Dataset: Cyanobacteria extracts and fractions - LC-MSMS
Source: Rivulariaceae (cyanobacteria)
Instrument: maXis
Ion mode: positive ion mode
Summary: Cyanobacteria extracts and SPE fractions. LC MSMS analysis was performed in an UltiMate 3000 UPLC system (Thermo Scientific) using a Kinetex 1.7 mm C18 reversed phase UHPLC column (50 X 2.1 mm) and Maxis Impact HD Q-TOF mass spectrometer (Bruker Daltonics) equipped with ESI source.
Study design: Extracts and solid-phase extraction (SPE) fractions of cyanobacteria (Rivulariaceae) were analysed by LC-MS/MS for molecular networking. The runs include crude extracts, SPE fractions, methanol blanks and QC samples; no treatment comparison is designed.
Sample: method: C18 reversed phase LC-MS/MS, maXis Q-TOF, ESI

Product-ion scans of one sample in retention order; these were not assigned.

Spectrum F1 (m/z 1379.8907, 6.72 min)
strong (>30%): 223.150 1377.876 1379.890
medium (5-30%): 163.090 177.110 183.117 191.121 224.154 249.168 263.188 269.121 365.224 405.258 587.399

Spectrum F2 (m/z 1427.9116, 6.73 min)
strong (>30%): 1425.911 1427.912
medium (5-30%): 1423.917 1424.919
weak (<5%): 157.025 223.151 267.217 289.202 373.264 495.328 1393.915 1395.915

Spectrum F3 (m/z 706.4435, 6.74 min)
strong (>30%): 183.116 706.444
medium (5-30%): 129.028 147.091 223.152 290.170 332.202 369.187 395.205 397.149 398.150 625.392 703.437 703.939

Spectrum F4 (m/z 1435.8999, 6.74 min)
strong (>30%): 1432.877 1433.861 1435.898
medium (5-30%): 155.082 185.022 223.148 263.187 1335.870 1394.911 1395.879 1431.883
weak (<5%): 96.997 699.424 709.448

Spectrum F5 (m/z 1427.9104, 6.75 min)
strong (>30%): 1427.913
medium (5-30%): 1423.916 1424.911 1425.898
weak (<5%): 185.021 223.152 249.169 263.186 709.450 1312.892 1393.905 1394.906 1395.925

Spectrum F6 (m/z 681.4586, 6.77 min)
strong (>30%): 155.082 183.117 223.152 249.169
medium (5-30%): 97.033 123.051 129.063 135.089 145.075 147.092 159.092 205.139 359.250 563.374

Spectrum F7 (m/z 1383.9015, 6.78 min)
strong (>30%): 1383.902
weak (<5%): 129.026 157.026 183.117 223.151 249.085 263.185 267.217 307.216 569.387 587.393 1379.890 1380.907 1381.891

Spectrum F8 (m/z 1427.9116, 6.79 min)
strong (>30%): 1427.913
medium (5-30%): 1423.907 1424.918 1425.901
weak (<5%): 157.027 185.024 223.151 709.455 1393.903

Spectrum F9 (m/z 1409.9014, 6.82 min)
strong (>30%): 1407.891 1409.899
medium (5-30%): 157.025 223.150
weak (<5%): 96.997 101.030 155.081 185.022 249.080 263.186 267.220 1405.871 1406.834 1406.899

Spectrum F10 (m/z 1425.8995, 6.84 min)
strong (>30%): 1423.910 1425.900
medium (5-30%): 1421.911 1422.914
weak (<5%): 155.082 157.025 165.102 185.025 223.150 709.453 1209.763 1210.749 1281.825 1282.824

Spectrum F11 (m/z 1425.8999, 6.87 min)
strong (>30%): 1423.911 1425.901
medium (5-30%): 1281.818 1282.821 1421.917 1422.918
weak (<5%): 1209.770 1210.767

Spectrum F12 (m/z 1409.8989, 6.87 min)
strong (>30%): 1409.900
medium (5-30%): 1407.879
weak (<5%): 96.996 157.023 183.113 185.023 205.138 223.151 249.168 259.159 267.216 1405.860 1405.951 1406.870

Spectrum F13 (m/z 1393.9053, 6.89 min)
strong (>30%): 1393.906
medium (5-30%): 1391.888
weak (<5%): 155.081 157.026 185.025 223.152 249.169 263.184 495.328 709.454 710.451 1375.909 1389.880 1390.877

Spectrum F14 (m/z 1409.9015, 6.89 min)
strong (>30%): 1409.902
medium (5-30%): 1407.891
weak (<5%): 129.065 157.025 183.116 205.138 223.149 249.081 263.187 723.439 1405.807 1405.873 1406.885 1407.786

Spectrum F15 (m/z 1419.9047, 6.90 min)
strong (>30%): 1419.904
medium (5-30%): 1417.887
weak (<5%): 129.030 183.116 185.022 223.151 227.164 249.080 333.191 405.284 569.372 709.469 1415.889 1416.899

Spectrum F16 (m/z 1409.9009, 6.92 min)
strong (>30%): 1409.900
medium (5-30%): 1407.885
weak (<5%): 96.998 157.025 181.100 184.120 185.021 223.149 321.153 509.302 709.452 1125.650 1405.895 1406.885

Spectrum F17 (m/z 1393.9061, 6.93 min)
strong (>30%): 1393.904
medium (5-30%): 1391.890
weak (<5%): 96.995 129.026 157.026 183.119 205.141 223.151 249.082 263.182 267.216 495.325 709.450 1390.855

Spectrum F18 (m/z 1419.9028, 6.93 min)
strong (>30%): 1417.891 1419.903
medium (5-30%): 223.152 263.187 1416.883
weak (<5%): 97.033 129.064 145.077 183.116 199.036 307.211 311.248 1210.768 1415.863

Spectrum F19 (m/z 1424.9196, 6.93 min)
strong (>30%): 1420.909 1421.911 1422.910 1424.916
medium (5-30%): 96.996 129.027 157.025 185.022 205.143 223.152 263.187 405.260 1209.754 1210.776

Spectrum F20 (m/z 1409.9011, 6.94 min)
strong (>30%): 1409.901
medium (5-30%): 1407.891
weak (<5%): 709.453 723.431 1405.874 1406.904

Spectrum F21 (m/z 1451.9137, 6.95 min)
strong (>30%): 1451.911
weak (<5%): 157.023 223.150 249.085 495.324 723.437 751.459 1167.673 1380.915 1391.882 1447.868 1447.950 1448.892 1449.886

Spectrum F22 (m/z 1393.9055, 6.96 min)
strong (>30%): 1393.906
medium (5-30%): 1391.890
weak (<5%): 157.025 185.021 219.157 223.151 249.082 251.113 263.186 264.187 587.386 709.451 1350.910 1390.884

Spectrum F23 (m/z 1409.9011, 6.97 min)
strong (>30%): 1409.901
medium (5-30%): 1407.887
weak (<5%): 223.151 709.453 723.432 1405.893 1406.889

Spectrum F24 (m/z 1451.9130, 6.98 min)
strong (>30%): 1451.908
medium (5-30%): 1449.888
weak (<5%): 157.026 186.024 223.151 249.080 693.402 724.436 1167.686 1391.876 1393.918 1396.914 1447.883 1448.889

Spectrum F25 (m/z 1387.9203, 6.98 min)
strong (>30%): 123.051 183.117 223.153 245.175 263.184 307.217 309.154 365.225 405.258 569.386 587.390 619.423 633.401 1384.903

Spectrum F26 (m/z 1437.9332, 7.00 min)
strong (>30%): 1437.933
weak (<5%): 223.151 495.326 709.453 751.465 1211.736 1434.910 1435.894

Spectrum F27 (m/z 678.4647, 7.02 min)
strong (>30%): 129.027 129.063 183.116 193.065 223.151 263.187 675.465
medium (5-30%): 119.056 123.053 155.083 175.126 251.112 267.215 277.130

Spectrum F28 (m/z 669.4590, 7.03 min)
strong (>30%): 129.027 183.116 223.151 263.185
medium (5-30%): 97.033 123.052 125.068 129.063 147.091 149.108 161.110 193.067 245.176 251.111

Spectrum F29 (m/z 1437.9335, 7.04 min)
strong (>30%): 1437.932
medium (5-30%): 1395.920
weak (<5%): 223.153 224.154 495.327 699.404 700.417 709.456 751.339 1396.924 1397.924 1433.866 1434.899 1435.893

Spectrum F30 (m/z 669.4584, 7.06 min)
strong (>30%): 97.033 129.027 183.117 223.151 263.186
medium (5-30%): 123.052 129.063 147.092 161.108 187.127 191.122 193.065 245.172 251.112

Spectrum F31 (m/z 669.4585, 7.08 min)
strong (>30%): 97.033 123.052 129.027 223.152 263.186
medium (5-30%): 129.063 135.089 147.091 149.108 155.082 161.108 183.116 193.065 251.113

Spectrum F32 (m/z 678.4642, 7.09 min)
strong (>30%): 123.052 129.027 183.117 223.151 263.185
medium (5-30%): 97.033 147.091 149.107 161.109 191.122 193.065 245.174 251.114 267.216

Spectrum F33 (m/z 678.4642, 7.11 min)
strong (>30%): 123.052 129.027 129.062 183.116 223.151 263.186
medium (5-30%): 135.090 149.108 181.101 193.068 211.078 245.172 251.113 267.217

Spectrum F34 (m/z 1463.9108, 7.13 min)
strong (>30%): 1395.923 1396.929 1397.935
medium (5-30%): 699.408 700.410 1398.926
weak (<5%): 461.244 495.329 1399.936 1460.880 1461.894 1463.895

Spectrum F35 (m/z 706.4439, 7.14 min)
strong (>30%): 397.147 706.445
medium (5-30%): 123.053 125.068 183.116 223.149 282.151 290.168 316.187 338.690 363.204 365.118 564.825 567.333

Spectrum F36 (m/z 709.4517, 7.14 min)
strong (>30%): 706.441 706.944 709.451
medium (5-30%): 149.107 165.105 183.118 223.151 256.137 282.153 397.147 398.149 707.174 707.435 707.946

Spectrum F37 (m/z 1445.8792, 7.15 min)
strong (>30%): 1445.878
medium (5-30%): 1442.886 1443.914
weak (<5%): 96.997 101.030 157.022 223.151 249.081 263.182 709.455 710.454 1395.914 1441.883 1441.948

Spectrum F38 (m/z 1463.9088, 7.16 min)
strong (>30%): 1395.927 1396.927
medium (5-30%): 495.326 699.407 700.417 1393.915 1394.957 1397.927 1398.922 1399.929 1460.903 1461.882 1461.939 1463.914

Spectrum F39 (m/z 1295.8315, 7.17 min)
strong (>30%): 1295.831
weak (<5%): 96.996 101.027 157.026 183.115 185.025 709.455 779.456 793.853 1168.584 1292.824 1293.837

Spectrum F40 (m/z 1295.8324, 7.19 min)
strong (>30%): 1295.832
medium (5-30%): 96.996 157.027
weak (<5%): 183.115 249.081 249.169 289.132 361.279 818.916 1292.842 1293.785

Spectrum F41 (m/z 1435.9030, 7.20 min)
strong (>30%): 1432.870 1435.902
medium (5-30%): 95.017 109.071 157.024 183.120 185.024 249.167 297.222 1431.875 1433.885
weak (<5%): 123.051 405.294 1433.009

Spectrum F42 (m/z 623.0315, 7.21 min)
strong (>30%): 477.986 540.004 623.032
medium (5-30%): 289.931 331.943 351.952 393.964 413.972 415.966 455.982 457.979 475.991 541.008 558.015

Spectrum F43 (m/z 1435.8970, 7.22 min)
strong (>30%): 1433.884 1435.904
medium (5-30%): 97.033 157.025 159.088 183.113 185.023 249.079 1431.885 1432.887
weak (<5%): 96.996 125.070 161.055 1395.928

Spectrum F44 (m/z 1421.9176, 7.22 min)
strong (>30%): 1419.896 1421.912
medium (5-30%): 155.081 157.026 183.116 223.155 263.186 267.215 269.123 1417.912 1418.899
weak (<5%): 319.249 333.184 687.470

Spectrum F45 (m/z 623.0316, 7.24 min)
strong (>30%): 540.004 623.032
medium (5-30%): 331.943 351.951 393.963 413.971 415.966 455.983 475.990 477.985 541.006 558.017
weak (<5%): 289.928 457.977

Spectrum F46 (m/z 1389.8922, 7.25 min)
strong (>30%): 1389.894
medium (5-30%): 95.018 147.094 155.082 157.022 185.025 223.153 249.084 307.215 709.457 1111.674 1112.692 1386.887 1387.896

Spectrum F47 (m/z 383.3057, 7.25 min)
strong (>30%): 383.307
medium (5-30%): 81.035 95.054 97.070 100.044 135.090 149.104 303.290 338.331
weak (<5%): 265.242 321.310

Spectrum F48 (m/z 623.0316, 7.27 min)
strong (>30%): 540.004 623.032
medium (5-30%): 331.944 351.950 393.964 413.972 415.965 455.984 475.989 477.985 541.008 558.014
weak (<5%): 289.929 457.979

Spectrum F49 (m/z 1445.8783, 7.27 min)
strong (>30%): 1445.878
medium (5-30%): 1443.870
weak (<5%): 157.028 183.117 223.151 233.136 249.080 263.189 495.332 709.447 1111.679 1379.904 1441.911 1442.901

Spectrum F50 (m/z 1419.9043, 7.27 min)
strong (>30%): 1419.901
medium (5-30%): 1417.892
weak (<5%): 123.052 129.026 175.126 181.100 183.118 223.151 237.096 263.185 269.123 587.399 619.419 1416.886

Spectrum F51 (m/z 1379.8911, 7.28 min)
strong (>30%): 1377.875 1379.890
medium (5-30%): 109.071 157.024 185.022 223.153 249.081 249.173 263.183 569.357 587.396 595.388 1375.878 1376.880

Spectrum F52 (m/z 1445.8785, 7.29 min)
strong (>30%): 1445.878
weak (<5%): 96.997 157.026 223.152 495.323 709.455 759.413 1161.642 1441.915 1442.919 1443.875

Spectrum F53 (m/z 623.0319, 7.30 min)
strong (>30%): 477.985 540.004 623.032
medium (5-30%): 289.931 331.943 351.952 393.964 413.968 415.966 455.984 457.978 475.990 541.008 558.015

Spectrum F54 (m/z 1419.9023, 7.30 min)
strong (>30%): 1417.890 1419.896
medium (5-30%): 1416.889

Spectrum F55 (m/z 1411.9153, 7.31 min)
strong (>30%): 1409.901 1411.916
medium (5-30%): 155.080 185.022 223.152 263.187 321.235 1407.900 1408.889
weak (<5%): 95.017 205.140 267.217 339.246 381.287

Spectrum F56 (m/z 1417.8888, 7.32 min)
strong (>30%): 1417.890
weak (<5%): 223.150 263.184 1413.932 1414.904 1415.895

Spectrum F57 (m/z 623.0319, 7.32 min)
strong (>30%): 477.986 540.004 623.033
medium (5-30%): 331.943 351.951 393.963 413.970 415.967 455.983 457.979 475.990 541.007 558.017
weak (<5%): 289.929

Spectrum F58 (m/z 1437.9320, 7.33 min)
strong (>30%): 1435.912 1437.932
medium (5-30%): 1434.902
weak (<5%): 123.053 223.152 225.165 263.186 307.207 495.323 645.409 659.388 691.425 1377.927 1433.870

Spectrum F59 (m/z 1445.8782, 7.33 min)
strong (>30%): 1445.875
medium (5-30%): 1442.903 1443.874
weak (<5%): 111.011 157.028 185.026 191.119 223.150 249.079 263.191 321.160 381.294 456.376 1441.930

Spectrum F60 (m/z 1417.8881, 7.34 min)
strong (>30%): 1417.888
weak (<5%): 157.026 223.151 263.184 1413.913 1414.911 1415.893

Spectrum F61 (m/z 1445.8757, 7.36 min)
strong (>30%): 1445.878
weak (<5%): 96.997 157.026 223.153 249.166 495.338 709.450 759.410 1111.706 1409.917 1441.917 1442.911 1443.878 1444.374

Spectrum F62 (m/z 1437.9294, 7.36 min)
strong (>30%): 1435.911 1437.923
medium (5-30%): 1434.909
weak (<5%): 161.110 223.152 1433.883

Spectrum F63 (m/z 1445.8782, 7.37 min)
strong (>30%): 1445.878
weak (<5%): 123.053 495.327 709.452 710.470 1442.910 1443.922

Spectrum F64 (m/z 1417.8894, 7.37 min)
strong (>30%): 1417.889
medium (5-30%): 223.150 1413.920 1414.912
weak (<5%): 123.053 153.069 249.169 263.182 333.198 373.269 405.260 587.393 619.416 1415.929

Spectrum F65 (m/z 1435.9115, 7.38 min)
strong (>30%): 1435.913
medium (5-30%): 1431.879 1432.877 1433.891
weak (<5%): 101.029 183.119 223.151 249.080 263.188 310.158 327.172 391.270 569.299 669.456

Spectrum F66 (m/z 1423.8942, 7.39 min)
strong (>30%): 1419.895 1420.901 1421.916
medium (5-30%): 181.102 183.116 223.151 251.111 263.187 333.197 365.222 587.390 619.412 669.455 1423.901

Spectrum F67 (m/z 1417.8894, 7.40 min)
strong (>30%): 1417.888
medium (5-30%): 1413.918
weak (<5%): 101.028 123.051 129.025 157.027 181.102 183.116 249.082 303.149 405.253 569.378 1414.924 1415.914

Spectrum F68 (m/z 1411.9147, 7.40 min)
strong (>30%): 1409.900 1411.911
medium (5-30%): 157.023 223.151 1407.896 1408.893
weak (<5%): 249.079 251.110 263.188 267.222 544.015 569.376 659.397 1378.923

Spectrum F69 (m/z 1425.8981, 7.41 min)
strong (>30%): 1421.912 1425.899
medium (5-30%): 263.185 267.219 669.458 1422.921 1423.919
weak (<5%): 129.026 135.091 209.138 225.122 249.079 277.132 405.259

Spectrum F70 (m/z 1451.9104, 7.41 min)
strong (>30%): 1447.871 1448.879 1449.889 1451.905
medium (5-30%): 96.994 223.150 613.408 1395.949 1446.877
weak (<5%): 161.059 183.116 423.283 475.347 1393.889

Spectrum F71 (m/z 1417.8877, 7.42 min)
strong (>30%): 1417.890
weak (<5%): 96.995 101.028 157.024 185.023 223.151 249.170 263.186 265.181 267.217 1413.899 1413.970 1414.903 1415.905

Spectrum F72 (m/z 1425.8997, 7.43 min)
strong (>30%): 1425.900
medium (5-30%): 1421.902 1422.907 1423.912
weak (<5%): 157.023 199.041 223.150 224.156 263.183 275.152 353.198 709.455 1393.916 1394.913

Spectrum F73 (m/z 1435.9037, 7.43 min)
strong (>30%): 1433.884 1435.903
medium (5-30%): 1431.872 1432.893
weak (<5%): 101.029 157.027 185.027 201.148 223.153 249.083 279.181 1395.875 1395.918 1434.346

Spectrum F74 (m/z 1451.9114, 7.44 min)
strong (>30%): 1447.883 1448.883 1449.896 1451.903
medium (5-30%): 96.996 125.073 157.023 177.143 249.166 1395.911
weak (<5%): 123.052 181.100 268.161 1446.902

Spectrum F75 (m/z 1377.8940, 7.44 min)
strong (>30%): 1377.878
medium (5-30%): 155.082 157.025 165.104 223.151 263.184 267.217 269.121 295.214 443.322 587.395 619.421 1374.851 1375.865

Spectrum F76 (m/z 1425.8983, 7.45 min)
strong (>30%): 1425.896
medium (5-30%): 223.154 263.188 1393.906 1394.930 1421.921 1422.918 1423.888
weak (<5%): 123.051 125.068 183.118 249.080 267.214 345.266

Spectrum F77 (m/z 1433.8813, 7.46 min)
strong (>30%): 1431.879 1433.877
medium (5-30%): 157.026 1393.909 1394.920 1429.871 1430.885
weak (<5%): 155.084 185.023 249.079 251.182 709.460 1395.918 1397.903

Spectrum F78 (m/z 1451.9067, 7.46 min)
strong (>30%): 1451.911
medium (5-30%): 123.051 1447.905 1448.881 1449.878
weak (<5%): 125.069 149.104 155.084 185.021 223.151 249.082 263.186 625.377 1397.924

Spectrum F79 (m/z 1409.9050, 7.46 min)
strong (>30%): 1407.883 1409.901
medium (5-30%): 129.063 147.091 157.024 173.111 185.019 223.150 249.162 263.190 297.181 1405.831 1405.903 1406.894

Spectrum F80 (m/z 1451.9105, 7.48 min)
strong (>30%): 1451.902
medium (5-30%): 1448.881 1449.907
weak (<5%): 96.995 101.028 129.027 157.025 185.020 213.151 223.156 249.083 249.161 406.272 1447.859

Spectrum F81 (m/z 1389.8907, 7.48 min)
strong (>30%): 1387.876 1389.893
medium (5-30%): 1386.879
weak (<5%): 91.021 129.031 157.023 161.061 189.141 221.132 223.155 249.079 249.172 263.189 1385.803

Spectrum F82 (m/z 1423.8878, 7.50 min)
strong (>30%): 1419.908 1420.909 1421.904 1423.884
medium (5-30%): 96.997 109.070 155.080 157.024 175.125 223.150 249.096
weak (<5%): 183.113 709.464 1293.825

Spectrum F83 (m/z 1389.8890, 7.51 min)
strong (>30%): 1387.876 1389.892
medium (5-30%): 123.052 133.074 157.026 181.101 185.029 223.149 263.187 309.155 333.197 345.121 1385.861 1386.882

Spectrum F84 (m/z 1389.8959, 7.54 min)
strong (>30%): 1389.889
medium (5-30%): 185.020 223.151 249.085 709.453 1386.865 1387.887
weak (<5%): 129.025 183.114 263.183 297.174 307.214 495.341 707.434

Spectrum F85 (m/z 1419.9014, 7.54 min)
strong (>30%): 1419.902
medium (5-30%): 157.025 223.157 249.082 309.159 617.396 619.425 1416.878 1417.882
weak (<5%): 96.996 185.021 233.103 277.207 391.274

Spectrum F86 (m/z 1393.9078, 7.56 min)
strong (>30%): 1393.907
medium (5-30%): 1391.897
weak (<5%): 96.998 157.027 223.152 249.075 675.429 707.443 709.451 1109.666 1389.908 1390.886

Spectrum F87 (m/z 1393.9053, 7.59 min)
strong (>30%): 1393.907
medium (5-30%): 1391.903
weak (<5%): 155.084 157.024 191.119 223.155 249.080 263.186 645.414 709.451 1111.673 1389.870 1389.932 1390.909

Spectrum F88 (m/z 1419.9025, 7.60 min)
strong (>30%): 1417.884 1419.904
medium (5-30%): 96.995 129.026 149.109 157.024 185.025 223.149 233.181 249.080 255.178 651.451 1415.854 1416.874

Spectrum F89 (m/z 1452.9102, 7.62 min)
strong (>30%): 1450.895 1452.917
medium (5-30%): 129.064 147.092 157.023 185.024 223.151 241.185 293.201 1449.880
weak (<5%): 96.996 183.115 373.265 1061.591

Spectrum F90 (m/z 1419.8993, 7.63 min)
strong (>30%): 1417.890 1419.910
medium (5-30%): 109.072 129.031 157.027 183.115 223.150 249.075 249.165 263.185 321.229 570.395 1415.896 1416.883

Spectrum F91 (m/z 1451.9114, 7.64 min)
strong (>30%): 1451.909
medium (5-30%): 185.023 223.150 224.160 1447.894 1448.888 1449.891 1449.945
weak (<5%): 109.071 121.069 183.124 250.177 1017.294
